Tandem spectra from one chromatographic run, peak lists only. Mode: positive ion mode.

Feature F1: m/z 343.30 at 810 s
| M/Z | Relative |
| :-: | :-: |
| 327.1998 | 3.75 |
| 311.1964 | 3.06 |
| 251.0000 | 14.12 |
| 241.2353 | 8.76 |
| 240.2320 | 43.85 |
| 177.1121 | 6.13 |
| 174.9921 | 58.25 |
| 133.0860 | 27.03 |
| 114.0917 | 6.71 |
| 98.9846 | 100.00 |

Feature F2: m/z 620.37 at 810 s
| M/Z | Relative |
| :-: | :-: |
| 586.3321 | 23.65 |
| 585.3303 | 63.72 |
| 481.2616 | 21.09 |
| 285.1105 | 18.47 |
| 259.1327 | 49.46 |
| 241.1428 | 20.96 |
| 239.1266 | 22.30 |
| 225.1103 | 22.74 |
| 215.1068 | 31.67 |
| 197.1165 | 20.58 |
| 187.1120 | 100.00 |
| 179.1066 | 20.59 |
| 177.1125 | 98.39 |
| 173.0597 | 51.46 |

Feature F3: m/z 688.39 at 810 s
| M/Z | Relative |
| :-: | :-: |
| 327.1590 | 13.71 |
| 283.1695 | 9.84 |
| 255.1378 | 29.98 |
| 237.1275 | 9.58 |
| 221.1327 | 8.17 |
| 212.1513 | 8.11 |
| 211.1481 | 49.63 |
| 177.1123 | 10.71 |
| 173.0598 | 12.21 |
| 169.1011 | 19.86 |
| 167.0703 | 7.04 |
| 133.0860 | 59.33 |
| 113.0601 | 100.00 |
| 105.0339 | 19.12 |

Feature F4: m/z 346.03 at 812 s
| M/Z | Relative |
| :-: | :-: |
| 306.8593 | 4.20 |
| 305.8519 | 6.57 |
| 288.8490 | 3.75 |
| 263.9925 | 14.21 |
| 252.9968 | 5.79 |
| 251.0000 | 5.69 |
| 245.9819 | 22.64 |
| 176.9891 | 15.58 |
| 174.9922 | 39.04 |
| 133.0860 | 10.55 |
| 98.9847 | 100.00 |

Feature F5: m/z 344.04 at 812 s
| M/Z | Relative |
| :-: | :-: |
| 252.9969 | 5.32 |
| 251.0000 | 9.41 |
| 240.2320 | 9.73 |
| 176.9891 | 9.80 |
| 174.9922 | 50.05 |
| 133.0860 | 12.11 |
| 114.0917 | 3.33 |
| 98.9847 | 100.00 |

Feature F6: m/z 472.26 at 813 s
| M/Z | Relative |
| :-: | :-: |
| 426.7979 | 3.61 |
| 381.8004 | 3.45 |
| 336.8025 | 5.17 |
| 218.0894 | 16.67 |
| 217.0861 | 100.00 |
| 189.0911 | 13.71 |
| 177.1127 | 3.33 |
| 175.0756 | 4.05 |
| 173.0599 | 11.73 |
| 171.1380 | 3.86 |
| 167.0705 | 4.24 |
| 133.0862 | 10.60 |

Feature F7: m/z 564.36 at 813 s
| M/Z | Relative |
| :-: | :-: |
| 562.2717 | 22.38 |
| 534.2673 | 36.43 |
| 255.1381 | 22.90 |
| 241.1434 | 91.94 |
| 239.1272 | 68.07 |
| 211.1482 | 55.42 |
| 197.1173 | 100.00 |
| 195.1017 | 27.37 |
| 179.1064 | 38.33 |
| 177.1128 | 69.63 |
| 175.0756 | 37.26 |
| 173.0596 | 33.76 |
| 169.1012 | 31.35 |
| 167.0704 | 28.83 |

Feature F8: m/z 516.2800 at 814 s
| M/Z | Relative |
| :-: | :-: |
| 426.7979 | 25.93 |
| 424.8031 | 4.61 |
| 408.7874 | 14.11 |
| 336.8023 | 10.52 |
| 318.7916 | 6.51 |
| 239.1274 | 7.12 |
| 218.0893 | 16.77 |
| 217.0860 | 100.00 |
| 189.0910 | 14.77 |
| 177.1129 | 5.87 |
| 175.0756 | 6.60 |
| 173.0598 | 13.16 |
| 171.1379 | 4.00 |
| 167.0704 | 6.88 |

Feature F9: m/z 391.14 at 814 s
| M/Z | Relative |
| :-: | :-: |
| 357.0675 | 51.22 |
| 356.0701 | 56.45 |
| 299.0613 | 21.31 |
| 287.0068 | 42.94 |
| 286.0096 | 45.85 |
| 285.0093 | 29.17 |
| 263.9924 | 29.81 |
| 261.0414 | 17.96 |
| 260.0336 | 16.20 |
| 245.9818 | 52.05 |
| 225.0424 | 20.17 |
| 223.0634 | 24.13 |
| 149.0233 | 100.00 |
| 113.0600 | 21.31 |

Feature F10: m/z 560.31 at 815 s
| M/Z | Relative |
| :-: | :-: |
| 501.0189 | 4.47 |
| 293.1385 | 4.01 |
| 239.1276 | 16.76 |
| 219.1031 | 3.68 |
| 218.0892 | 15.71 |
| 217.0859 | 100.00 |
| 195.1017 | 7.60 |
| 189.0909 | 14.99 |
| 177.1122 | 9.16 |
| 175.0756 | 10.31 |
| 173.0598 | 14.18 |
| 171.1378 | 3.54 |
| 171.0805 | 3.08 |
| 167.0703 | 7.86 |

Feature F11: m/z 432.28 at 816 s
| M/Z | Relative |
| :-: | :-: |
| 413.0761 | 14.93 |
| 355.0695 | 7.46 |
| 347.8971 | 8.83 |
| 329.1774 | 13.67 |
| 315.1614 | 9.50 |
| 306.8593 | 13.65 |
| 285.0096 | 10.66 |
| 210.9502 | 6.38 |
| 208.9532 | 7.76 |
| 177.1122 | 28.56 |
| 135.0805 | 28.34 |
| 134.0893 | 7.09 |
| 133.0860 | 100.00 |
| 120.0891 | 6.51 |

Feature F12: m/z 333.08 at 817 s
| M/Z | Relative |
| :-: | :-: |
| 331.2102 | 3.65 |
| 306.8597 | 5.84 |
| 288.8492 | 5.54 |
| 263.0803 | 9.75 |
| 263.0425 | 6.86 |
| 245.0695 | 17.16 |
| 239.0058 | 3.65 |
| 230.9725 | 4.79 |
| 220.9954 | 6.44 |
| 205.0006 | 4.20 |
| 202.9847 | 3.75 |
| 176.9890 | 10.13 |
| 174.9915 | 6.38 |
| 98.9847 | 100.00 |

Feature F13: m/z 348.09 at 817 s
| M/Z | Relative |
| :-: | :-: |
| 307.8513 | 5.09 |
| 306.8596 | 10.85 |
| 305.8520 | 15.28 |
| 291.1249 | 6.41 |
| 288.8492 | 10.02 |
| 272.9819 | 4.06 |
| 263.9925 | 28.30 |
| 252.9969 | 6.54 |
| 249.0784 | 9.33 |
| 245.9820 | 35.67 |
| 176.9892 | 23.29 |
| 174.9922 | 27.17 |
| 113.0601 | 5.30 |
| 98.9847 | 100.00 |

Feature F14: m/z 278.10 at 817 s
| M/Z | Relative |
| :-: | :-: |
| 179.0000 | 100.00 |
| 177.0051 | 6.05 |
| 160.9894 | 48.22 |
| 149.0233 | 21.30 |
| 136.9532 | 8.84 |
| 118.9428 | 12.76 |

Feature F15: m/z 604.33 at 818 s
| M/Z | Relative |
| :-: | :-: |
| 545.0439 | 3.91 |
| 367.2121 | 4.24 |
| 239.1276 | 27.44 |
| 218.0893 | 17.30 |
| 217.0860 | 100.00 |
| 215.1068 | 3.91 |
| 195.1018 | 9.27 |
| 189.0910 | 15.86 |
| 187.1121 | 5.77 |
| 177.1124 | 9.44 |
| 177.0910 | 3.68 |
| 175.0757 | 8.31 |
| 173.0598 | 14.87 |
| 167.0705 | 6.82 |

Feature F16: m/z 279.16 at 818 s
| M/Z | Relative |
| :-: | :-: |
| 180.0023 | 6.29 |
| 179.0000 | 100.00 |
| 177.0049 | 4.85 |
| 160.9894 | 51.37 |
| 149.0233 | 16.11 |
| 136.9532 | 8.91 |
| 118.9428 | 16.33 |

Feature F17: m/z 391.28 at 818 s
| M/Z | Relative |
| :-: | :-: |
| 358.0678 | 19.07 |
| 357.0676 | 57.91 |
| 356.0701 | 55.91 |
| 299.0614 | 13.05 |
| 287.0070 | 47.83 |
| 286.0098 | 48.14 |
| 285.0095 | 29.88 |
| 263.9925 | 27.61 |
| 261.0415 | 19.08 |
| 260.0337 | 14.92 |
| 245.9819 | 50.78 |
| 218.9950 | 15.48 |
| 149.0234 | 100.00 |
| 113.0601 | 15.77 |

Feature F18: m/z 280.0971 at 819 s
| M/Z | Relative |
| :-: | :-: |
| 180.0025 | 7.43 |
| 179.0001 | 100.00 |
| 177.0048 | 4.00 |
| 161.9919 | 3.52 |
| 160.9895 | 51.86 |
| 149.0233 | 22.12 |
| 136.9532 | 32.28 |
| 118.9428 | 55.86 |
| 90.9483 | 5.44 |
| 72.9378 | 3.09 |
| 57.0707 | 3.98 |

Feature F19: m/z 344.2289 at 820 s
| M/Z | Relative |
| :-: | :-: |
| 240.2319 | 5.12 |
| 176.9892 | 3.20 |
| 174.9921 | 14.88 |
| 133.0860 | 4.48 |
| 116.9950 | 3.19 |
| 98.9847 | 100.00 |
| 89.0603 | 10.19 |

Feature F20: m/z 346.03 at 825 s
| M/Z | Relative |
| :-: | :-: |
| 306.8593 | 6.85 |
| 305.8517 | 10.68 |
| 288.8490 | 6.59 |
| 263.9925 | 16.08 |
| 252.9968 | 5.87 |
| 250.9999 | 5.97 |
| 245.9819 | 23.24 |
| 176.9891 | 16.28 |
| 174.9922 | 38.89 |
| 133.0860 | 9.10 |
| 114.0917 | 3.80 |
| 113.0601 | 13.89 |
| 98.9847 | 100.00 |

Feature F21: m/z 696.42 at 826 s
| M/Z | Relative |
| :-: | :-: |
| 694.3497 | 39.70 |
| 367.2131 | 5.85 |
| 283.1706 | 6.38 |
| 255.1380 | 8.22 |
| 242.1466 | 17.31 |
| 241.1433 | 100.00 |
| 240.1307 | 13.07 |
| 239.1272 | 67.72 |
| 237.1283 | 6.28 |
| 217.0859 | 6.67 |
| 211.1480 | 21.04 |
| 198.1206 | 9.48 |
| 197.1172 | 73.34 |
| 195.1014 | 18.90 |

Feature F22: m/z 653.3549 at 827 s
| M/Z | Relative |
| :-: | :-: |
| 460.9498 | 4.21 |
| 359.0272 | 12.83 |
| 355.0731 | 4.19 |
| 299.0609 | 19.81 |
| 286.0110 | 4.65 |
| 285.0091 | 18.36 |
| 239.0945 | 16.91 |
| 225.0416 | 4.29 |
| 167.0554 | 44.63 |
| 149.0447 | 10.46 |
| 98.9846 | 39.75 |
| 92.0444 | 5.39 |
| 91.0580 | 100.00 |
| 73.0475 | 18.88 |

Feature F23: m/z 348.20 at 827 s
| M/Z | Relative |
| :-: | :-: |
| 252.9971 | 6.89 |
| 176.9890 | 23.95 |
| 174.9921 | 25.17 |
| 98.9846 | 100.00 |

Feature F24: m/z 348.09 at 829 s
| M/Z | Relative |
| :-: | :-: |
| 306.8594 | 10.62 |
| 305.8520 | 14.43 |
| 291.1251 | 5.29 |
| 288.8490 | 9.38 |
| 272.9820 | 4.11 |
| 263.9924 | 24.74 |
| 252.9968 | 6.80 |
| 249.0785 | 6.56 |
| 245.9819 | 33.86 |
| 176.9891 | 25.29 |
| 174.9922 | 26.64 |
| 114.0633 | 6.55 |
| 113.0601 | 88.43 |
| 98.9847 | 100.00 |

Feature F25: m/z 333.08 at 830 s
| M/Z | Relative |
| :-: | :-: |
| 263.0798 | 6.33 |
| 245.0694 | 10.69 |
| 230.9720 | 3.51 |
| 176.9891 | 10.28 |
| 174.9918 | 5.26 |
| 113.0601 | 10.91 |
| 100.9888 | 3.20 |
| 98.9846 | 100.00 |

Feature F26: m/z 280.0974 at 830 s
| M/Z | Relative |
| :-: | :-: |
| 226.8934 | 3.81 |
| 208.8829 | 3.06 |
| 180.0025 | 7.20 |
| 179.0001 | 100.00 |
| 177.0049 | 4.04 |
| 160.9895 | 47.19 |
| 149.0233 | 30.83 |
| 136.9532 | 32.81 |
| 118.9428 | 53.76 |
| 90.9482 | 5.35 |
| 72.9378 | 3.16 |
| 57.0707 | 5.68 |

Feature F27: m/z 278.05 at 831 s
| M/Z | Relative |
| :-: | :-: |
| 197.0103 | 3.55 |
| 178.9999 | 100.00 |
| 177.0048 | 5.73 |
| 160.9893 | 46.53 |
| 150.0266 | 4.75 |
| 149.0232 | 61.67 |
| 136.9531 | 7.62 |
| 118.9427 | 13.31 |

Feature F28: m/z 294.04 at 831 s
| M/Z | Relative |
| :-: | :-: |
| 254.8878 | 21.51 |
| 253.8800 | 57.37 |
| 226.8934 | 17.27 |
| 193.0157 | 100.00 |
| 175.0051 | 64.65 |
| 174.0337 | 15.94 |
| 151.0050 | 18.74 |
| 150.9688 | 19.15 |
| 148.9895 | 54.54 |
| 146.0023 | 17.19 |
| 132.9947 | 19.75 |
| 132.9582 | 13.90 |
| 130.9790 | 40.41 |
| 90.9482 | 24.80 |

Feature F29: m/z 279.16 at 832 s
| M/Z | Relative |
| :-: | :-: |
| 180.0022 | 6.50 |
| 178.9999 | 100.00 |
| 177.0049 | 5.18 |
| 160.9893 | 47.75 |
| 149.0232 | 22.69 |
| 136.9531 | 9.85 |
| 118.9427 | 14.18 |

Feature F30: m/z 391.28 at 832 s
| M/Z | Relative |
| :-: | :-: |
| 358.0680 | 14.60 |
| 357.0677 | 51.22 |
| 356.0703 | 50.78 |
| 299.0613 | 17.91 |
| 287.0069 | 43.24 |
| 286.0098 | 44.78 |
| 285.0093 | 27.08 |
| 263.9925 | 27.86 |
| 261.0416 | 13.66 |
| 245.9819 | 40.80 |
| 225.0425 | 14.31 |
| 223.0636 | 18.10 |
| 218.9950 | 13.23 |
| 149.0233 | 100.00 |

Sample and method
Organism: Theonella swinhoei
Acquired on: Q Exactive
Preparation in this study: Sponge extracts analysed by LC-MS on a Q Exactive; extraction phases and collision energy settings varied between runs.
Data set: Theonella swinhoei (white chemotype)
